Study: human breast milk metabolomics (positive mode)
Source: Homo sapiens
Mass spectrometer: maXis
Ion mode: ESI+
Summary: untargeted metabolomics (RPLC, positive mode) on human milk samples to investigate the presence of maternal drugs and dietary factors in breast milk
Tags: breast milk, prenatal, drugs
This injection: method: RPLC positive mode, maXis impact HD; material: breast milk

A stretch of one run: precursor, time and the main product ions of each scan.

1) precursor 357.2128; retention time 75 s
102.0915;100.00
123.1158;42.26
159.0268;22.78
85.0272;15.37
127.0374;13.38
45.9423;10.06
145.0676;10.06
97.0292;9.27
321.1127;9.27
157.0168;9.01
163.0738;9.01
117.1428;8.74
233.8930;8.61
323.2071;8.61
84.0822;8.34
95.0846;8.34
263.9436;8.34
281.8813;8.34
79.0610;8.21
87.0425;8.08
229.0180;7.95
240.1329;7.95
226.0853;7.15
161.0427;7.02
268.9535;6.88
133.9868;6.76
105.0350;6.49
128.1036;6.49
311.1880;6.49
345.3561;6.49
296.8671;6.36
302.1340;6.36
184.1689;6.09
139.0874;5.83
236.8696;5.83
270.9884;5.69

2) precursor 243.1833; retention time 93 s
102.0912;100.00
123.1172;27.73
84.0808;20.08
81.0695;10.53
128.1052;7.94
108.0939;4.42
79.0551;4.34
95.0843;3.74
204.9487;3.70
184.1708;3.45
101.0265;3.10
121.1044;2.92
102.0233;2.88
103.0993;2.78
93.0726;2.74
69.0770;2.63
85.0825;2.42
80.0557;2.35
129.1056;2.35
85.0639;2.31
54.9293;2.21
142.1204;2.14
208.0825;2.06
227.9362;2.06
85.0272;2.03
101.8668;1.99
116.0738;1.99

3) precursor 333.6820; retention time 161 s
110.0705;100.00
207.0896;61.47
235.0859;44.14
252.1077;39.75
159.1117;31.69
190.0578;24.00
165.0789;16.81
208.0889;15.42
218.0666;14.88
121.0826;14.18
154.9908;14.01
123.0577;13.66
224.1243;13.66
111.0749;13.13
118.0850;12.78
211.1188;12.78
149.0602;12.43
190.0831;12.43
332.1361;12.43
87.0667;12.08
107.0843;12.08
133.8741;12.08
153.0714;12.08
162.0714;12.08
212.1049;12.08
331.1545;11.91
187.1157;11.73
196.0797;11.73
178.9832;11.56
197.0970;11.56
205.0627;11.56
253.1065;11.56
177.0021;11.38
239.1167;11.21
331.2185;11.21
167.1000;11.04

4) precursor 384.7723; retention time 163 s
102.0908;100.00
202.1070;72.12
123.1164;44.53
284.1863;34.69
128.1077;21.23
84.0815;12.46
145.0487;12.27
103.0957;11.02
184.1678;8.26
110.0941;8.14
203.1131;6.89
303.2044;6.63
95.0831;6.45
384.7762;5.82
101.0215;5.76
302.1938;5.76
79.0535;5.14
146.0510;5.14
162.0762;5.07
113.0906;5.01
79.0204;4.82
363.2856;4.70
315.0010;4.57
166.1577;4.45
234.1827;4.45
104.0939;4.13
193.1399;4.13
324.2164;4.13
100.0592;4.07
324.1370;4.07
124.1171;4.01
141.1226;4.01
163.0393;3.95
77.0763;3.88
81.0684;3.88
93.0690;3.88

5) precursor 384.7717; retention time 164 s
102.0917;100.00
202.1083;37.50
124.1245;16.13
228.1213;15.05
123.1196;14.38
203.1099;13.71
128.1069;13.17
206.1488;11.56
234.1882;10.62
77.0397;10.49
242.1767;10.22
222.9045;10.08
329.0191;9.95
103.0891;9.81
162.0714;9.81
85.0841;9.41
166.1558;9.27
308.1379;9.14
110.1046;8.87
236.9646;8.87
84.0789;8.60
182.1137;8.47
184.1682;8.47
194.9680;8.47
271.1948;8.33
173.9843;8.20
301.7611;8.20
159.0060;8.06
247.0703;8.06
335.2502;8.06
159.0761;7.93
257.0650;7.93
321.9291;7.93
95.0860;7.79
145.0554;7.79
300.9709;7.66

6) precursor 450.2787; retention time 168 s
197.1032;100.00
214.1292;61.43
313.1963;50.39
444.2400;47.44
416.2427;41.28
130.0865;38.72
285.2025;38.21
129.1020;28.86
446.2353;27.56
296.1727;25.51
312.2164;25.27
169.1327;25.12
140.0787;23.84
356.2361;22.05
147.1142;21.02
445.2386;20.51
215.1284;18.97
196.1443;17.43
198.1035;16.15
185.1231;15.26
138.0657;14.49
393.2142;13.07
260.1950;12.70
279.1526;11.92
268.1803;11.66
233.1540;11.54
152.0821;11.15
112.0867;10.51
156.0917;10.13
271.1502;9.87
102.1118;9.48
230.1477;9.36
251.1743;9.23
209.1202;9.10
280.1556;9.10
317.2030;8.97

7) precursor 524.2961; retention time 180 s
129.1022;100.00
226.1533;98.58
112.0857;92.97
157.1040;82.62
382.2532;76.76
84.0457;64.55
98.0610;63.13
148.0593;61.52
254.1607;53.03
136.0776;52.83
467.3469;51.66
460.2831;47.88
237.1366;47.19
183.1479;45.31
194.1294;44.60
339.2386;43.65
350.2123;42.48
365.2334;40.14
275.1428;39.43
140.0813;38.72
234.1750;38.04
209.1376;37.33
227.0991;35.91
238.1678;35.21
367.2424;34.50
239.1694;34.28
84.0827;33.33
422.7773;32.86
423.2759;32.40
130.0503;31.69
225.1702;31.69
498.8270;31.45
181.0623;31.23
495.3401;30.98
195.1112;30.76
271.1874;30.76

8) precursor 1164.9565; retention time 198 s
1164.9520;100.00
540.2660;96.46
310.1738;93.16
1066.9880;79.72
1115.4612;72.41
1116.4608;53.42
541.2723;46.58
136.0748;40.01
129.0990;39.24
1066.4862;38.97
311.1853;36.70
440.2250;36.47
147.1134;35.70
1106.9788;34.17
740.3943;33.93
1115.9591;33.67
1057.9762;33.17
500.2858;30.90
286.1522;29.61
130.0872;27.34
654.3458;27.09
287.1531;25.57
1065.4683;25.57
1058.4990;25.06
1091.4033;25.06
523.2572;24.31
1009.4851;24.31
1017.4850;24.31
1017.9960;23.79
1027.4868;23.79
1115.5415;23.79
1019.0117;23.54
387.1978;23.29
265.1184;23.04
812.4257;22.27
1067.4885;22.02

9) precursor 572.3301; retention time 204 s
183.1495;100.00
110.0709;59.03
211.1446;54.00
365.2044;39.65
252.1095;27.17
282.1805;22.83
448.2284;22.44
308.1848;19.86
365.7050;14.56
184.1520;14.27
379.2315;13.76
169.0965;13.21
334.1870;13.10
214.1553;11.98
283.1827;11.89
519.2651;11.78
308.6821;11.76
205.1166;11.74
413.7310;11.11
449.2324;10.53
478.3021;9.66
377.2247;9.59
207.0890;9.38
169.1343;9.23
379.1698;8.31
265.1286;8.09
474.2448;7.57
280.1039;7.26
306.1909;7.08
159.1125;6.99
405.2256;6.92
266.1504;6.81
212.1491;6.63
415.2559;6.38
520.2673;6.20
349.1626;5.89

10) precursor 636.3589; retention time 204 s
420.2291;100.00
363.2050;75.78
110.0709;75.59
205.1165;60.45
294.1801;59.42
183.1494;57.57
252.1084;54.74
448.2312;51.90
211.1441;48.34
209.0911;44.95
392.2265;43.24
393.2140;39.48
588.3497;34.91
363.7095;34.55
420.7293;33.28
208.1086;32.40
322.1781;28.86
169.1328;28.27
181.0962;23.02
468.7558;21.77
224.1135;20.23
415.2517;20.00
321.1927;19.78
560.3544;19.78
334.1876;18.82
118.0856;18.52
111.0738;18.30
180.1126;17.57
449.2316;17.49
298.1778;17.42
379.1716;16.53
469.2583;16.46
138.0646;16.38
365.2164;16.24
519.2612;15.87
511.2929;15.58

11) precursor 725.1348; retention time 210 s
229.1550;100.00
230.1562;20.85
183.1483;15.58
84.0451;6.73
431.7865;5.58
181.0994;5.28
431.2966;5.22
157.1104;5.08
184.1580;4.57
231.1554;4.42
424.1764;4.37
588.6747;4.37
282.7263;4.32
477.8090;4.32
686.0245;4.22
345.2378;3.97
692.7261;3.97
185.0466;3.92
336.6854;3.87
535.3315;3.82
331.2256;3.77
363.2209;3.77
652.2994;3.77
383.1558;3.72
151.1223;3.67
513.5634;3.67
548.3337;3.67
579.0029;3.67
582.2841;3.67
112.0894;3.62
297.1993;3.62
323.2105;3.62
547.9800;3.62
682.8106;3.62
139.0475;3.57
237.1297;3.57

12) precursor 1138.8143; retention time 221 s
286.1755;100.00
211.1457;25.56
138.0542;21.84
287.1791;20.39
204.0849;19.47
183.1486;19.02
129.1017;17.47
189.1241;12.74
212.1469;11.55
86.0973;9.64
904.0131;9.01
385.2419;8.92
1128.5486;8.55
288.1783;8.37
91.0567;8.28
126.0615;7.92
233.1635;7.92
512.1881;7.82
717.3486;7.55
1074.5485;7.55
190.0694;7.46
201.1193;7.10
274.1291;7.10
217.0872;7.01
366.1443;7.01
396.2006;6.82
400.2229;6.55
1131.0142;6.55
1122.5709;6.46
169.1362;6.37
237.7669;6.37
285.9644;6.37
1039.0294;6.37
1039.6575;6.37
960.9022;6.28
84.0786;6.19

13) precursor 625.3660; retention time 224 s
622.0283;100.00
623.0295;26.42
540.0065;14.33
227.1077;9.48
477.9899;9.48
274.9272;8.79
129.1023;8.67
171.1497;7.63
414.9782;6.76
393.9685;6.53
169.1380;6.24
199.1410;5.66
115.0892;5.55
247.9314;5.55
211.1486;5.49
263.1386;5.26
226.1527;4.97
161.0224;4.86
416.9736;4.86
372.9383;4.62
542.3776;4.57
541.0117;4.45
101.8868;4.39
101.9871;4.34
254.9223;4.22
99.9895;4.05
119.0546;3.99
232.9241;3.93
248.9797;3.93
84.0457;3.87
260.1976;3.87
312.2319;3.87
373.9562;3.87
376.9590;3.81
267.1991;3.76
279.1843;3.76

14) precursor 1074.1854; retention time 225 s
286.1759;100.00
183.1490;24.88
287.1788;19.76
211.1436;14.54
244.0930;8.73
212.1456;8.26
189.1219;8.06
138.0509;7.96
385.2448;7.69
366.1383;5.38
204.0872;4.61
315.1346;4.55
116.0683;4.45
171.0717;4.41
184.1530;4.28
845.7036;3.95
774.6635;3.85
386.2429;3.71
498.3240;3.71
144.0637;3.68
551.7423;3.68
730.3235;3.54
903.8657;3.44
284.1750;3.41
758.3126;3.41
939.7598;3.41
126.0557;3.38
86.0998;3.34
663.2980;3.24
812.6986;3.24
902.3916;3.21
904.3860;3.08
215.1408;2.91
401.2408;2.87
825.8647;2.87
905.8301;2.87

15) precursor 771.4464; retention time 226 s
263.1381;100.00
264.1418;18.69
640.8988;17.26
640.3669;16.48
475.7834;15.60
444.2423;13.83
575.3375;13.72
771.4476;13.05
476.2829;12.28
199.1073;11.94
181.0959;11.83
120.0763;11.40
641.4295;11.29
612.3691;11.06
197.1030;10.95
312.1909;10.95
294.1763;10.40
197.1216;10.06
268.1250;9.74
618.3585;8.63
753.4370;8.52
169.1300;8.40
518.2953;8.40
527.8608;8.40
197.1622;8.29
157.0608;8.18
157.0990;8.18
185.1250;8.18
279.1844;8.18
608.7397;8.07
230.1203;7.97
435.2038;7.86
540.3020;7.86
481.2349;7.75
611.3549;7.75
648.2643;7.75

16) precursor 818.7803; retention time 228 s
199.1449;100.00
226.1185;82.57
171.1484;45.29
169.1339;35.50
226.1506;26.34
197.1274;24.87
198.1257;24.68
172.1536;21.79
340.1847;20.31
115.0850;18.96
136.0749;18.71
200.1468;17.24
312.2252;14.71
283.1270;14.09
227.1074;13.78
86.0955;12.67
422.2372;12.61
209.0930;10.71
699.3326;10.58
211.1463;10.03
183.1475;9.97
511.7781;9.72
310.2116;9.11
181.0956;9.05
761.4113;8.80
753.4308;8.74
129.0640;8.00
452.2102;7.75
600.2696;7.57
649.6753;7.51
129.1010;7.45
311.2090;7.39
282.2228;7.32
801.4073;7.32
244.1660;7.26
565.3022;7.14

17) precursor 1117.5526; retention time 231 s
286.1765;100.00
211.1438;33.67
287.1787;32.84
138.0537;19.01
144.0647;17.60
366.1378;16.78
284.1592;14.25
774.8514;13.51
204.0883;11.96
212.1436;11.79
859.3752;11.79
974.4622;11.71
235.1459;11.55
186.0789;11.47
293.1318;10.97
915.8997;10.97
126.0553;10.81
139.0592;9.99
774.3578;9.58
183.1510;8.52
215.1409;8.27
401.2460;7.54
197.1293;7.45
916.4253;7.37
1117.5518;7.29
385.2441;7.12
512.1992;6.88
167.0768;6.80
373.2518;6.71
978.0339;6.71
110.0731;6.63
785.4995;6.30
850.8671;6.30
82.0638;6.14
672.8118;6.14
181.0661;5.90

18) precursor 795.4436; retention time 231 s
582.3553;100.00
226.1203;88.28
244.1648;87.84
507.2249;57.37
245.1272;51.42
181.0955;46.36
339.2010;46.36
129.1023;45.70
185.0914;45.48
226.1582;37.52
460.2248;34.23
152.1431;33.98
245.1714;33.76
199.1046;33.54
217.1318;32.01
227.1693;31.57
285.2031;30.47
231.1734;30.03
769.4342;30.03
171.1136;29.37
115.0887;27.59
147.1111;26.49
509.2345;25.83
84.0809;25.17
583.3712;24.72
227.1211;24.06
570.7888;23.40
591.8349;23.40
130.0844;22.74
648.8760;22.52
294.1776;22.29
577.8493;22.07
639.3735;22.07
648.3771;21.85
198.1280;21.63
218.1321;21.41

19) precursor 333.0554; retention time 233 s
333.0536;100.00
149.0555;17.87
241.0882;13.26
197.0840;12.83
197.9724;12.10
102.0892;11.10
209.0665;10.52
105.0285;9.80
157.9934;9.80
270.8381;9.66
177.0497;9.51
107.0839;9.37
170.9285;9.37
226.0637;8.94
124.1125;8.64
199.0367;8.50
156.0717;8.36
173.0480;8.22
171.1105;8.07
240.0041;7.92
227.0764;7.64
296.8533;7.64
331.1854;7.20
191.0583;7.06
289.8974;6.92
306.0578;6.77
306.1761;6.77
219.1342;6.63
236.9926;6.63
212.0359;6.48
212.1028;6.48
57.9504;6.34
149.1266;6.34
159.0723;6.34
183.0844;6.34
213.0186;6.34

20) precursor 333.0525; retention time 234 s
333.0496;100.00
267.1642;13.34
157.0763;12.78
106.0732;12.41
152.9015;12.41
230.0312;12.41
273.1531;12.22
123.0796;12.03
105.0335;11.65
216.0151;11.47
127.0474;11.28
206.0418;11.28
124.1114;11.09
235.9936;11.09
311.0899;11.09
121.0938;10.90
149.0546;10.90
156.0019;10.71
167.9821;10.71
156.0739;10.34
221.1020;10.15
291.1922;9.96
304.9915;9.96
323.9972;9.96
177.0443;9.40
96.0698;9.21
214.0708;9.02
182.0914;8.83
261.0490;8.65
252.0327;8.46
254.0406;8.46
306.2773;8.46
231.0906;8.27
253.1131;8.27
108.0414;8.08
245.1004;7.89

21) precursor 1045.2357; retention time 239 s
197.1303;100.00
485.2350;80.27
372.1514;77.93
243.1110;57.76
862.4806;57.03
183.1487;52.34
169.1335;51.42
280.1639;46.24
230.1109;44.14
136.0741;39.67
252.1067;38.96
298.1779;38.96
426.2400;38.96
211.1430;37.08
589.2921;36.87
598.3215;33.11
132.0757;32.15
636.3618;32.15
666.3519;32.15
615.3683;31.69
315.1996;28.64
784.9443;28.39
729.4030;27.47
691.3487;27.22
468.2072;27.00
782.9039;26.76
702.3750;26.51
355.1205;26.29
110.0706;25.83
470.2719;25.83
138.0563;25.59
415.2483;25.34
644.8466;25.34
933.5266;24.88
687.8784;24.41
168.0627;24.18

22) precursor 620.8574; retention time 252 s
540.0057;100.00
477.9858;41.85
217.1338;37.06
292.9251;31.91
558.0193;31.23
226.1197;26.93
478.9903;26.59
120.0801;25.05
287.9469;25.05
331.9520;24.35
455.9910;22.30
393.9659;22.13
357.2455;21.09
348.2214;20.75
541.0148;20.75
288.9335;20.24
475.9935;18.36
351.9578;17.15
198.1237;16.98
140.1068;16.47
291.9469;16.47
245.1320;15.61
507.2207;15.10
352.9447;14.92
167.1489;14.58
274.9249;14.06
84.0822;12.87
269.9412;12.87
285.2041;12.87
426.9044;12.87
260.1992;12.70
288.9925;12.70
457.9769;12.52
115.0921;12.35
289.9449;12.35
416.9579;12.35

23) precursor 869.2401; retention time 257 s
199.1808;100.00
136.0755;97.17
169.1350;77.54
227.1738;64.31
280.1655;61.82
729.4064;60.06
252.1068;51.76
183.1494;51.42
205.1177;49.29
211.1484;48.75
282.1800;43.29
426.2336;40.99
413.7280;39.58
230.1116;38.53
862.4747;37.99
740.3734;34.81
807.4602;32.69
356.1876;31.81
469.2888;31.45
226.1177;31.10
565.3243;30.40
197.1330;30.03
308.6859;28.81
110.0700;28.27
129.1048;27.91
340.2605;27.91
415.2532;27.73
581.2881;27.56
372.1469;27.20
464.2291;27.03
448.2287;26.15
212.1015;25.81
485.2341;25.81
86.0973;25.10
645.8563;24.56
578.2675;24.21

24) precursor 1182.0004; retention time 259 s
185.1287;100.00
298.2119;80.37
862.4760;59.47
169.1351;55.71
1144.6619;49.76
1143.6403;48.00
299.2149;44.02
186.0756;43.04
157.1314;42.04
408.2171;37.82
230.1088;36.57
280.1605;36.33
525.3328;34.57
204.0869;34.08
524.3622;33.59
227.1758;32.35
485.2319;31.35
366.1335;31.10
427.2365;29.35
86.0949;28.10
168.0680;28.10
784.9405;27.61
415.2553;26.37
136.0742;25.61
740.3722;25.12
183.1446;24.62
782.4274;24.62
206.1256;23.39
409.2204;23.39
211.1428;23.13
411.2942;23.13
529.2986;23.13
785.4509;22.14
138.0532;21.89
426.2346;21.89
854.4124;21.89

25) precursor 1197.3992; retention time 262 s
168.0669;100.00
204.0874;91.50
366.1375;78.08
138.0553;52.34
186.0770;35.96
126.0533;35.33
228.1312;23.40
169.0646;22.34
136.0782;21.70
476.7145;20.85
274.0904;19.58
392.1687;18.73
1047.7745;17.87
703.0184;17.66
187.1291;16.38
313.1898;16.38
1137.3597;15.75
984.5534;15.53
205.0968;15.32
834.4438;15.32
97.0496;15.11
169.1305;14.89
652.5276;14.47
316.1306;14.26
660.8717;14.26
731.2774;14.26
288.1838;14.04
384.2162;14.04
569.2195;14.04
582.8308;14.04
794.0800;14.04
84.0513;13.83
227.1085;13.83
298.0737;13.83
431.1408;13.83
946.2611;13.83

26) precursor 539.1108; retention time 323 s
539.1090;100.00
480.0940;15.39
537.0951;8.44
184.0715;8.26
481.1034;7.74
167.1129;7.31
452.0919;6.96
453.0888;6.87
342.8856;6.70
185.0740;6.61
421.0910;6.61
330.0330;6.43
464.0743;6.17
390.9949;6.09
527.1262;5.91
103.1146;5.74
449.1862;5.65
336.1388;5.39
380.3261;5.39
104.1058;5.30
422.0828;5.30
423.0782;5.30
104.9515;5.22
521.1189;5.22
86.1011;5.04
366.0681;5.04
452.9605;4.96
85.1043;4.87
297.1790;4.87
317.1108;4.87
380.1788;4.87
424.8451;4.87
427.0646;4.78
456.1179;4.78
148.9214;4.70
259.1295;4.70

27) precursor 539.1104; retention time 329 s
539.1108;100.00
452.0939;26.66
480.1058;24.04
537.1007;20.40
511.1087;18.59
481.1036;18.38
455.0700;17.98
484.1160;17.77
451.1770;16.37
312.3184;15.15
105.0697;14.34
357.8990;14.14
210.9600;13.94
156.9472;13.33
421.1451;13.33
210.1178;12.93
268.1490;12.93
307.2522;12.93
446.1803;12.93
359.1635;12.52
365.0230;12.52
452.7406;12.52
452.1402;12.32
464.1044;12.32
483.1777;12.32
237.1482;12.12
439.0526;12.12
452.0599;12.12
496.0875;12.12
349.9336;11.92
438.8524;11.92
289.0723;11.72
365.2433;11.72
410.0675;11.72
462.0895;11.52
406.1038;11.32

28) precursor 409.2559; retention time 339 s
409.2556;100.00
91.0569;15.71
143.0330;13.75
221.1158;12.85
232.0215;12.85
237.1057;12.14
387.1725;11.96
326.1592;11.79
164.9411;11.43
248.9929;11.43
370.9264;10.53
207.1006;10.18
158.9961;9.82
183.1159;9.82
269.1204;9.82
392.0969;9.47
132.9673;9.28
258.1917;9.28
149.1328;8.93
383.1386;8.93
199.0642;8.75
264.9236;8.75
277.1758;8.75
320.2269;8.75
205.1541;8.57
351.1852;8.57
115.0547;8.39
139.0737;8.39
245.1029;8.39
345.2275;8.39
140.0788;8.22
236.8456;8.22
222.9731;7.86
270.9296;7.86
157.0968;7.68
295.0927;7.68

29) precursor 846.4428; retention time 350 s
119.0858;100.00
415.2117;54.25
135.0807;36.47
437.1931;32.89
416.2153;19.59
281.1376;15.66
129.0569;11.80
147.0632;10.37
129.1019;10.30
282.1415;9.63
433.2593;9.56
120.0923;7.87
133.0629;7.46
138.0596;7.05
181.0586;6.57
417.2218;6.03
159.0829;5.42
103.9420;5.22
712.8052;5.08
846.4483;5.02
116.0270;4.95
105.0695;4.88
136.0904;4.88
211.1452;4.54
186.1330;4.47
199.0727;4.47
187.1107;4.41
226.1288;4.41
437.1312;4.41
137.0859;4.34
669.8932;4.34
689.2739;4.34
102.0537;4.27
817.4086;4.27
103.0381;4.20
190.1027;4.20

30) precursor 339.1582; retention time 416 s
116.9722;100.00
174.9903;97.46
189.0044;82.47
173.0128;53.86
291.1296;49.46
170.9933;47.49
131.0002;37.89
148.9608;35.64
271.1006;35.11
145.0170;34.18
177.0036;31.64
191.0005;31.13
253.0885;30.32
140.0005;30.05
143.0001;29.66
158.9956;28.32
275.1537;25.81
126.9675;25.00
98.9620;24.87
311.1317;24.07
157.0171;23.67
185.0109;23.13
255.1037;23.13
184.9862;22.47
155.0374;20.74
146.9987;20.62
293.1669;20.35
199.0250;19.95
167.0340;19.41
293.1245;19.29
116.9495;19.15
118.9694;19.02
160.9730;18.48
275.1188;18.48
176.9843;17.82
168.0318;17.69

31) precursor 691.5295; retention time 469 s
691.5292;100.00
241.0226;12.87
359.2429;9.17
240.1288;8.41
479.2517;5.04
405.2195;4.96
243.0178;4.74
379.2670;4.47
239.2390;3.73
453.3035;3.47
109.0977;3.34
406.2219;2.79
242.1223;2.54
360.2396;2.40
238.0271;2.32
359.7441;2.32
378.2644;2.30
313.2730;2.24
314.2748;2.22
208.9948;2.20
407.1971;2.13
435.2842;2.07
157.0669;2.03
480.2557;1.91
539.1892;1.91
360.7536;1.87
523.6685;1.85
413.3064;1.83
353.2664;1.72
415.3188;1.72
461.2419;1.72
361.2381;1.68
263.1276;1.66
240.2434;1.64
95.0882;1.60
349.2019;1.58

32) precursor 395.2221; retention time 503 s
174.9909;100.00
189.0060;61.28
173.0104;33.67
170.9963;30.91
185.0112;28.03
116.9747;25.81
177.0070;25.32
176.9854;23.69
131.0011;22.61
199.0239;21.64
191.0009;21.23
187.0247;20.74
184.9862;20.45
143.0003;19.42
313.1701;19.12
158.9961;18.95
156.9791;17.26
145.0157;16.71
349.1893;16.17
195.0670;16.11
331.1756;14.31
132.9957;14.25
167.0363;12.68
148.9625;12.57
153.0216;11.85
157.0164;11.55
163.0055;11.43
98.9733;11.36
118.9752;11.24
140.0018;10.22
184.0767;10.04
181.0526;9.92
367.1967;9.74
147.0132;9.44
159.0313;9.02
163.0275;8.66

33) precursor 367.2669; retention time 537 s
365.1102;100.00
324.3318;23.40
245.2278;23.04
281.1721;22.70
171.0314;22.33
176.1226;21.97
189.1636;21.97
130.0875;21.63
134.0994;21.63
276.1283;21.63
278.2298;21.63
109.1025;20.92
283.0418;20.92
249.1469;20.21
297.1325;19.50
365.2641;19.50
191.0713;18.80
275.1682;18.80
194.8766;18.43
218.9898;18.43
294.2949;18.43
131.0893;18.09
221.1159;18.09
303.0690;18.09
173.0992;17.73
204.0679;17.73
209.1942;17.73
103.0778;17.36
263.1410;17.02
319.2681;16.66
108.0880;16.31
196.1106;15.95
227.1543;15.95
319.2290;15.95
151.0808;15.60
325.2525;15.60

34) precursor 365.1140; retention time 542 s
365.1141;100.00
136.0849;19.58
307.2453;18.74
123.0840;17.47
137.0932;17.47
139.0764;15.16
135.1219;14.94
332.2721;14.11
135.0180;13.89
137.1330;13.89
119.0877;13.68
199.0345;13.68
219.2148;13.68
174.9911;13.48
249.0010;13.48
121.9618;13.27
236.8687;13.27
319.0747;13.05
363.3541;12.84
157.1050;12.42
193.1721;12.42
317.8225;12.21
233.1660;12.00
363.3035;12.00
173.1369;11.79
329.1631;11.79
131.0105;10.95
308.1689;10.95
149.0993;10.74
259.2504;10.74
133.9782;10.53
208.0412;10.53
277.1847;9.89
302.1821;9.89
353.3707;9.89
139.1163;9.69

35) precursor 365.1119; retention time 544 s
365.1118;100.00
148.1226;17.46
184.8907;14.72
170.9985;12.73
158.9967;12.55
87.0481;12.00
133.1098;11.82
201.1376;11.27
263.1166;11.09
265.1617;10.55
146.9829;10.36
177.0917;10.36
131.0923;10.00
149.1380;9.82
196.1089;9.82
243.1819;9.82
301.1357;9.82
90.9771;9.64
199.0007;9.64
225.2032;9.45
305.0915;9.27
185.0398;9.09
187.1115;8.54
149.0215;8.36
123.0398;8.18
207.0302;8.18
227.1405;8.18
319.3018;8.00
349.3202;8.00
216.9308;7.82
175.0778;7.64
109.1016;7.45
158.9666;7.45
161.1319;7.45
95.9582;7.28
111.0831;7.28

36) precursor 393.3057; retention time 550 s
149.0270;100.00
393.3065;19.02
150.0294;16.66
184.0770;10.65
174.9949;8.06
121.0313;7.46
167.0383;6.92
162.9874;6.20
184.8907;5.29
122.0368;4.45
113.1335;4.03
151.0285;4.03
189.0136;3.91
221.0883;3.91
183.0313;3.79
107.9712;3.67
199.0350;3.67
96.9228;3.61
223.2126;3.61
242.0927;3.61
349.8974;3.61
135.9809;3.55
334.2289;3.55
126.9696;3.49
144.9946;3.49
155.0367;3.49
171.0018;3.43
337.2265;3.43
67.9434;3.31
116.9783;3.31
158.9991;3.31
195.1253;3.31
303.2342;3.25
228.0619;3.13
230.8956;3.13
135.1153;3.07

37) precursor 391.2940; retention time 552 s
149.0267;100.00
184.8919;16.44
391.2928;11.74
121.0288;9.49
389.2667;9.20
139.0090;7.43
175.1548;7.34
94.0790;7.04
184.0773;6.75
193.1617;6.65
186.1428;6.56
233.0759;6.56
371.8508;6.36
86.0351;6.16
116.9738;6.16
123.0889;6.07
189.0974;5.97
263.2403;5.97
264.2532;5.97
389.3221;5.97
122.0303;5.87
170.9967;5.68
167.0565;5.58
172.0999;5.58
347.8925;5.58
249.1117;5.38
246.1649;5.28
143.0053;5.18
217.8915;5.09
295.2674;5.09
185.0132;4.99
262.1800;4.89
230.2047;4.79
237.1664;4.79
262.2769;4.50
290.2100;4.50

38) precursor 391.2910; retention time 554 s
149.0267;100.00
150.0306;27.25
389.3410;20.21
184.8905;14.59
121.0441;12.83
95.0901;12.13
135.1178;11.77
121.1041;11.60
151.1189;11.60
329.8932;11.60
172.1032;11.25
375.2316;11.25
254.1253;11.07
249.2497;10.89
255.0959;10.89
53.0566;10.55
184.0818;10.19
233.9081;10.19
161.1301;10.02
307.3159;10.02
75.8891;9.67
188.0979;9.67
182.0217;9.14
170.9655;8.79
195.1088;8.79
90.9794;8.44
109.9342;8.44
212.1681;8.44
311.3011;8.26
205.1618;8.09
268.8789;8.09
389.2628;8.09
223.0555;7.91
281.1848;7.56
284.8534;7.56
306.1493;7.38

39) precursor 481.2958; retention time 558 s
481.2982;100.00
348.1828;13.77
199.0301;11.80
277.0739;11.47
135.0511;11.31
109.1044;10.99
183.1476;10.00
312.2989;10.00
150.1261;9.84
395.2546;9.67
329.1795;9.18
401.9898;9.18
177.9631;8.69
282.9282;8.69
292.1302;8.69
237.1149;8.53
325.1883;8.36
191.9154;8.20
259.0872;7.87
443.8470;7.54
478.3398;7.38
384.2818;7.21
401.2488;7.21
294.7283;7.05
324.1889;7.05
349.2371;6.72
243.1432;6.56
294.2985;6.56
441.3253;6.56
479.2237;6.56
307.0690;6.40
400.2500;6.40
286.0262;6.23
326.3257;6.23
365.1166;6.23
181.0980;6.07

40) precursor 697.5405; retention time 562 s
262.2601;100.00
514.4738;80.42
638.4650;80.22
146.9846;66.46
515.4711;49.02
263.2628;29.69
639.4705;29.69
518.5030;25.17
697.5366;25.17
280.2675;21.51
250.2585;21.29
680.5717;18.71
158.9713;17.85
89.0499;16.56
184.9837;16.35
365.1137;16.13
649.4250;15.48
175.1547;15.27
268.8233;15.05
185.9041;14.20
366.2406;14.20
129.0072;13.33
287.2268;13.33
319.1289;13.12
239.2402;12.68
342.7798;12.68
488.4737;12.68
132.1464;12.48
516.4844;12.48
469.8504;12.26
184.8944;12.04
291.2218;12.04
427.8806;12.04
520.5283;11.83
526.9017;11.83
252.8876;11.40
